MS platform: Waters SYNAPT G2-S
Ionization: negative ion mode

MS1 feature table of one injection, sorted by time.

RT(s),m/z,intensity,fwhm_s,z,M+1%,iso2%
213,398.218,3.0e2,87,-,-,-
213,263.133,2.6e2,75,-,-,-
213,475.154,2.6e2,238,-,-,-
213,338.118,1.8e2,49,-,-,-
213,169.095,1.8e2,156,-,-,-
213,354.197,1.8e2,32,-,-,-
213,183.110,1.4e2,26,-,-,-
216,144.933,4.2e2,116,-,-,-
216,335.184,3.2e2,186,-,-,-
216,306.917,2.2e2,35,-,-,-
216,409.173,2.1e2,110,-,-,-
216,300.122,2.1e2,43,-,-,-
216,197.999,1.9e2,32,-,-,-
216,951.598,1.7e2,23,-,-,-
216,297.017,1.7e2,26,-,-,-
216,209.102,1.6e2,35,-,-,-
219,351.211,3.8e2,21,-,-,-
219,363.212,3.4e2,226,-,-,-
219,313.197,2.5e2,162,-,-,-
219,200.970,2.1e2,41,-,-,-
219,600.342,2.0e2,61,-,-,-
219,208.992,2.0e2,69,-,-,-
219,377.150,1.9e2,128,-,-,-
222,381.222,4.2e2,331,-,-,-
222,357.155,3.4e2,116,-,-,-
222,267.158,3.1e2,119,-,-,-
222,337.176,3.0e2,40,-,-,-
222,295.174,2.6e2,78,-,-,-
222,336.224,2.6e2,195,-,-,-
222,449.274,2.5e2,55,-,-,-
222,299.146,2.4e2,55,-,-,-
222,301.162,1.8e2,84,-,-,-
222,432.178,1.8e2,64,-,-,-
222,455.126,1.8e2,26,-,-,-
222,98.951,1.6e2,17,-,-,-
222,173.126,1.6e2,61,-,-,-
222,485.256,1.6e2,38,-,-,-
222,294.132,1.4e2,41,-,-,-
222,840.420,1.4e2,32,-,-,-
225,313.163,4.4e2,189,-,-,-
225,431.174,3.6e2,174,-,-,-
225,408.177,3.3e2,131,-,-,-
225,485.326,3.2e2,35,-,-,-
225,365.226,2.6e2,128,-,-,-
225,411.228,2.6e2,61,-,-,-
225,443.284,2.4e2,90,-,-,-
225,349.234,2.2e2,61,-,-,-
225,186.121,2.2e2,73,-,-,-
225,261.039,2.1e2,40,-,-,-
225,471.311,2.0e2,61,-,-,-
225,129.986,2.0e2,177,-,-,-
225,227.168,1.8e2,58,-,-,-
225,409.264,1.7e2,43,-,-,-
225,267.090,1.7e2,26,-,-,-
225,138.114,1.6e2,58,-,-,-
228,381.183,4.2e2,148,-,-,-
228,477.305,3.6e2,87,-,-,-
228,950.593,3.4e2,90,-,-,-
228,395.249,3.1e2,99,-,-,-
228,571.316,2.8e2,61,-,-,-
228,209.089,2.8e2,64,-,-,-
228,124.051,2.7e2,245,-,-,-
228,391.239,2.7e2,177,-,-,-
228,287.185,2.7e2,38,-,-,-
228,143.998,2.6e2,125,-,-,-
228,399.170,2.5e2,35,-,-,-
228,461.139,2.4e2,133,-,-,-
228,293.138,2.4e2,206,-,-,-
228,441.183,2.4e2,96,-,-,-
228,295.154,2.3e2,29,-,-,-
228,309.203,2.3e2,32,-,-,-
228,267.198,2.2e2,35,-,-,-
228,298.128,2.2e2,32,-,-,-
228,569.270,2.1e2,64,-,-,-
228,407.233,2.0e2,72,-,-,-
228,251.097,2.0e2,148,-,-,-
228,341.262,1.9e2,58,-,-,-
228,275.167,1.9e2,21,-,-,-
228,655.394,1.8e2,18,-,-,-
228,499.277,1.8e2,23,-,-,-
231,292.945,4.3e2,261,-,-,-
231,270.209,3.2e2,229,-,-,-
231,249.118,2.6e2,209,-,-,-
231,1017.570,2.4e2,116,-,-,-
231,323.149,1.9e2,41,-,-,-
231,239.095,1.7e2,35,-,-,-
231,209.054,1.7e2,43,-,-,-
236,659.357,2.4e2,55,-,-,-
236,333.201,2.4e2,58,-,-,-
236,467.286,2.2e2,29,-,-,-
236,185.090,2.0e2,26,-,-,-
236,510.286,1.8e2,41,-,-,-
239,187.947,3.7e2,340,-,-,-
239,341.135,2.7e2,124,-,-,-
239,151.050,2.7e2,133,-,-,-
239,260.109,2.6e2,90,-,-,-
239,213.118,2.0e2,17,-,-,-
239,367.205,2.0e2,79,-,-,-
239,179.044,1.8e2,90,-,-,-
239,159.075,1.7e2,17,-,-,-
239,365.150,1.6e2,23,-,-,-
242,173.090,3.6e2,276,-,-,-
242,503.296,2.9e2,87,-,-,-
242,354.140,2.5e2,311,-,-,-
242,337.161,2.3e2,92,-,-,-
242,168.038,2.3e2,93,-,-,-
242,269.249,2.2e2,38,-,-,-
242,415.219,2.2e2,23,-,-,-
242,214.057,2.1e2,37,-,-,-
242,267.123,1.4e2,47,-,-,-
245,463.290,3.5e2,69,-,-,-
245,313.168,3.4e2,26,-,-,-
245,1065.567,3.0e2,12,-,-,-
245,236.912,3.0e2,219,-,-,-
245,371.234,2.7e2,116,-,-,-
245,499.341,2.4e2,312,-,-,-
245,379.168,2.3e2,93,-,-,-
245,374.236,2.2e2,29,-,-,-
245,281.140,2.1e2,73,-,-,-
245,354.196,2.0e2,20,-,-,-
245,212.985,2.0e2,37,-,-,-
245,337.231,1.8e2,49,-,-,-
245,270.989,1.6e2,40,-,-,-
245,196.992,1.4e2,26,-,-,-
248,505.313,4.0e2,96,-,-,-
248,353.135,3.5e2,180,-,-,-
248,291.160,2.4e2,32,-,-,-
248,237.114,2.4e2,76,-,-,-
251,791.431,4.4e2,122,-,-,-
251,207.074,3.8e2,69,-,-,-
251,505.331,3.1e2,105,-,-,-
251,967.590,3.1e2,38,-,-,-
251,100.938,2.9e2,96,-,-,-
251,492.323,2.3e2,69,-,-,-
251,152.045,2.2e2,98,-,-,-
251,835.422,1.9e2,29,-,-,-
251,310.146,1.9e2,18,-,-,-
251,162.902,1.8e2,21,-,-,-
254,963.570,3.6e2,67,-,-,-
254,1031.490,2.8e2,110,-,-,-
254,160.984,2.7e2,81,-,-,-
254,146.995,2.4e2,154,-,-,-
254,229.148,2.0e2,29,-,-,-
254,840.424,1.7e2,26,-,-,-
254,565.295,1.6e2,29,-,-,-
254,280.965,1.6e2,21,-,-,-
254,285.134,1.3e2,23,-,-,-
257,421.213,3.6e2,70,-,-,-
257,967.580,3.3e2,187,1,54,-
257,519.345,2.7e2,81,-,-,-
257,393.221,2.4e2,72,-,-,-
257,381.148,1.8e2,32,-,-,-
257,291.078,1.8e2,15,-,-,-
260,238.934,2.7e2,105,-,-,-
260,113.937,2.6e2,194,-,-,-
260,387.275,2.2e2,26,-,-,-
260,185.018,1.6e2,32,-,-,-
260,299.093,1.5e2,26,-,-,-
265,412.179,4.4e2,90,-,-,-
265,666.016,2.6e2,224,-,-,-
265,199.104,2.3e2,52,-,-,-
265,474.266,2.2e2,171,-,-,-
265,1032.492,1.9e2,35,-,-,-
268,255.065,3.5e2,218,-,-,-
268,792.434,3.1e2,84,-,-,-
268,323.118,2.0e2,23,-,-,-
268,383.141,1.7e2,69,-,-,-
271,249.036,2.6e2,78,-,-,-
271,208.992,2.4e2,206,-,-,-
271,806.350,2.3e2,116,-,-,-
271,435.264,2.2e2,32,-,-,-
271,440.173,1.9e2,29,-,-,-
274,382.170,4.1e2,40,-,-,-
274,315.177,4.0e2,119,-,-,-
274,788.929,2.5e2,23,-,-,-
274,251.020,1.7e2,32,-,-,-
277,186.044,3.4e2,398,-,-,-
277,353.155,3.2e2,162,-,-,-
277,533.358,2.9e2,236,-,-,-
277,171.074,2.9e2,37,-,-,-
277,157.096,2.5e2,58,-,-,-
277,367.276,2.4e2,84,-,-,-
277,283.228,2.4e2,40,-,-,-
277,223.138,2.4e2,157,-,-,-
277,286.144,2.3e2,73,-,-,-
277,155.961,2.2e2,46,-,-,-
277,290.140,2.1e2,23,-,-,-
277,251.133,2.1e2,49,-,-,-
277,243.163,2.0e2,41,-,-,-
277,384.926,2.0e2,75,-,-,-
277,200.970,1.9e2,21,-,-,-
280,315.251,4.5e2,15,-,-,-
280,429.139,4.4e2,12,-,-,-
280,157.021,4.3e2,264,-,-,-
280,180.997,4.3e2,154,-,-,-
280,277.145,4.1e2,55,-,-,-
280,348.948,4.1e2,29,-,-,-
280,215.171,4.1e2,35,-,-,-
280,343.206,4.1e2,154,-,-,-
280,134.905,4.1e2,145,-,-,-
280,344.130,4.0e2,84,-,-,-
280,285.207,3.8e2,66,-,-,-
280,383.306,3.8e2,102,-,-,-
280,457.300,3.6e2,26,-,-,-
280,225.155,3.6e2,12,-,-,-
280,411.335,3.6e2,119,-,-,-
280,250.147,3.5e2,148,-,-,-
280,153.982,3.5e2,116,-,-,-
280,243.200,3.4e2,20,-,-,-
280,492.336,3.4e2,110,-,-,-
280,298.246,3.3e2,35,-,-,-
280,257.215,3.3e2,37,-,-,-
280,165.038,3.2e2,331,-,-,-
280,337.234,3.2e2,29,-,-,-
280,237.117,3.2e2,75,-,-,-
280,263.167,3.2e2,111,-,-,-
280,726.339,3.2e2,46,-,-,-
280,316.944,3.2e2,125,-,-,-
280,253.147,3.1e2,40,-,-,-
280,309.204,3.1e2,46,-,-,-
280,383.342,3.1e2,206,-,-,-
280,425.348,3.1e2,102,-,-,-
280,219.108,3.0e2,180,-,-,-
280,327.251,3.0e2,133,-,-,-
280,351.177,3.0e2,133,-,-,-
280,269.176,3.0e2,110,-,-,-
280,612.359,2.9e2,52,-,-,-
280,258.058,2.9e2,29,-,-,-
280,473.287,2.9e2,148,-,-,-
280,185.090,2.9e2,75,-,-,-
280,267.234,2.8e2,44,-,-,-
280,323.184,2.8e2,174,-,-,-
280,310.925,2.8e2,151,-,-,-
280,387.103,2.7e2,385,-,-,-
280,355.278,2.7e2,32,-,-,-
280,181.016,2.6e2,40,-,-,-
280,267.198,2.6e2,105,-,-,-
280,341.264,2.5e2,49,-,-,-
280,614.358,2.5e2,61,-,-,-
280,613.358,2.4e2,119,-,-,-
280,227.170,2.4e2,32,-,-,-
280,405.256,2.4e2,24,-,-,-
280,239.098,2.3e2,58,-,-,-
280,185.970,2.3e2,215,-,-,-
280,181.061,2.3e2,52,-,-,-
280,287.187,2.2e2,18,-,-,-
280,154.024,2.2e2,29,-,-,-
280,323.216,2.2e2,93,-,-,-
280,401.112,2.2e2,92,-,-,-
280,210.047,2.2e2,78,-,-,-
280,285.244,2.1e2,47,-,-,-
280,213.119,2.1e2,35,-,-,-
280,201.157,2.1e2,18,-,-,-
280,571.321,2.1e2,35,-,-,-
280,222.046,2.0e2,29,-,-,-
280,85.002,2.0e2,43,-,-,-
280,93.047,2.0e2,21,-,-,-
280,379.206,1.9e2,35,-,-,-
280,211.140,1.9e2,52,-,-,-
280,134.058,1.9e2,58,-,-,-
280,471.319,1.9e2,29,-,-,-
280,257.179,1.8e2,12,-,-,-
280,251.168,1.8e2,44,-,-,-
283,283.191,3.8e2,104,-,-,-
283,128.046,3.8e2,90,-,-,-
283,121.040,3.7e2,206,-,-,-
283,237.082,2.2e2,110,-,-,-
283,280.968,2.2e2,23,-,-,-
283,374.234,2.1e2,35,-,-,-
283,278.145,2.0e2,32,-,-,-
283,298.128,1.9e2,26,-,-,-
283,413.218,1.8e2,26,-,-,-
283,156.904,1.6e2,21,-,-,-
286,351.213,3.9e2,99,-,-,-
286,128.939,3.1e2,276,-,-,-
286,669.414,2.8e2,152,-,-,-
286,239.169,2.7e2,29,-,-,-
286,337.178,2.4e2,49,-,-,-
286,260.110,2.4e2,84,-,-,-
286,217.116,2.2e2,41,-,-,-
286,243.127,1.7e2,26,-,-,-
289,245.987,3.6e2,148,-,-,-
289,313.170,3.5e2,46,-,-,-
289,212.916,2.6e2,274,-,-,-
289,385.155,1.7e2,17,-,-,-
294,349.197,3.0e2,157,-,-,-
294,627.419,2.4e2,35,-,-,-
294,398.220,2.0e2,23,-,-,-
294,519.139,1.7e2,26,-,-,-
294,365.144,1.6e2,38,-,-,-
297,1017.570,3.0e2,127,-,-,-
297,181.022,2.2e2,35,-,-,-
297,209.102,1.9e2,63,-,-,-
297,365.231,1.8e2,26,-,-,-
300,473.263,3.9e2,189,-,-,-
300,431.170,2.6e2,43,-,-,-
300,245.087,2.2e2,133,-,-,-
300,290.140,2.0e2,64,-,-,-
300,379.170,1.9e2,26,-,-,-
300,209.090,1.8e2,23,-,-,-
303,967.515,4.1e2,12,-,-,-
303,792.434,2.7e2,177,-,-,-
303,244.989,2.4e2,29,-,-,-
303,240.031,2.0e2,32,-,-,-
303,463.291,1.8e2,58,-,-,-
303,287.150,1.7e2,55,-,-,-
303,516.311,1.6e2,32,-,-,-
306,241.049,3.8e2,376,-,-,-
306,267.146,3.2e2,238,-,-,-
306,942.565,3.0e2,343,-,-,-
306,391.240,2.5e2,84,-,-,-
306,363.105,2.4e2,23,-,-,-
306,212.985,2.1e2,72,-,-,-
306,251.021,2.0e2,35,-,-,-
309,242.086,3.6e2,61,-,-,-
309,179.079,3.5e2,136,-,-,-
309,227.133,2.8e2,157,-,-,-
309,243.183,2.4e2,29,-,-,-
309,313.101,2.2e2,124,-,-,-
309,253.081,2.2e2,29,-,-,-
309,441.240,2.0e2,37,-,-,-
309,295.155,1.8e2,64,-,-,-
309,287.222,1.6e2,38,-,-,-
312,216.051,4.0e2,289,-,-,-
312,335.221,3.8e2,58,-,-,-
312,229.093,2.8e2,251,-,-,-
312,297.169,2.5e2,52,-,-,-
312,155.961,2.3e2,46,-,-,-
312,613.360,2.2e2,52,-,-,-
312,395.305,2.1e2,128,-,-,-
312,423.145,2.1e2,29,-,-,-
312,571.315,2.0e2,61,-,-,-
312,179.045,1.8e2,49,-,-,-
312,313.174,1.7e2,26,-,-,-
312,413.178,1.6e2,20,-,-,-
312,145.001,1.4e2,17,-,-,-
312,951.606,1.4e2,23,-,-,-
315,788.921,3.2e2,14,-,-,-
315,328.179,3.1e2,212,-,-,-
315,477.304,2.4e2,166,-,-,-
315,156.904,2.1e2,26,-,-,-
315,527.290,1.8e2,23,-,-,-
315,287.185,1.6e2,18,-,-,-
318,519.350,3.2e2,69,-,-,-
318,322.210,2.2e2,43,-,-,-
318,275.167,2.0e2,72,-,-,-
318,247.175,1.2e2,23,-,-,-
323,382.166,3.0e2,40,-,-,-
323,102.968,2.2e2,189,-,-,-
323,171.111,2.1e2,180,-,-,-
323,299.149,2.0e2,40,-,-,-
323,655.380,1.9e2,32,-,-,-
323,565.286,1.7e2,26,-,-,-
323,399.174,1.7e2,29,-,-,-
323,738.431,1.7e2,55,-,-,-
323,227.169,1.6e2,58,-,-,-
323,429.137,1.6e2,72,-,-,-
323,443.285,1.4e2,20,-,-,-
326,431.173,2.9e2,64,-,-,-
326,410.149,2.9e2,152,-,-,-
326,357.152,2.7e2,171,-,-,-
326,325.159,2.6e2,78,-,-,-
326,270.989,1.9e2,84,-,-,-
326,313.099,1.9e2,26,-,-,-
326,243.200,1.8e2,75,-,-,-
326,840.424,1.7e2,43,-,-,-
326,337.233,1.6e2,26,-,-,-
329,337.178,2.6e2,101,-,-,-
329,963.571,2.4e2,171,-,-,-
329,1018.575,2.2e2,110,-,-,-
329,514.298,2.1e2,29,-,-,-
329,299.184,2.0e2,87,-,-,-
329,379.167,1.9e2,23,-,-,-
329,235.929,1.8e2,43,-,-,-
329,323.150,1.7e2,49,-,-,-
329,378.906,1.5e2,35,-,-,-
329,193.094,1.4e2,20,-,-,-
332,145.940,2.9e2,417,-,-,-
332,114.947,2.7e2,203,-,-,-
332,181.017,2.4e2,148,-,-,-
332,144.991,2.0e2,41,-,-,-
332,296.042,1.6e2,41,-,-,-
332,223.989,1.6e2,23,-,-,-
335,382.171,4.1e2,67,-,-,-
335,367.221,3.5e2,134,-,-,-
335,275.090,3.4e2,254,-,-,-
335,300.260,2.4e2,87,-,-,-
335,409.297,2.1e2,64,-,-,-
335,627.094,2.0e2,58,-,-,-
335,229.148,2.0e2,43,-,-,-
335,401.110,1.9e2,18,-,-,-
335,455.123,1.6e2,49,-,-,-
338,950.597,3.7e2,133,-,-,-
338,194.089,3.2e2,125,-,-,-
338,156.990,2.6e2,258,-,-,-
338,251.061,2.0e2,26,-,-,-
338,338.203,1.9e2,26,-,-,-
338,378.145,1.8e2,81,-,-,-
338,267.232,1.6e2,35,-,-,-
338,185.918,1.4e2,40,-,-,-
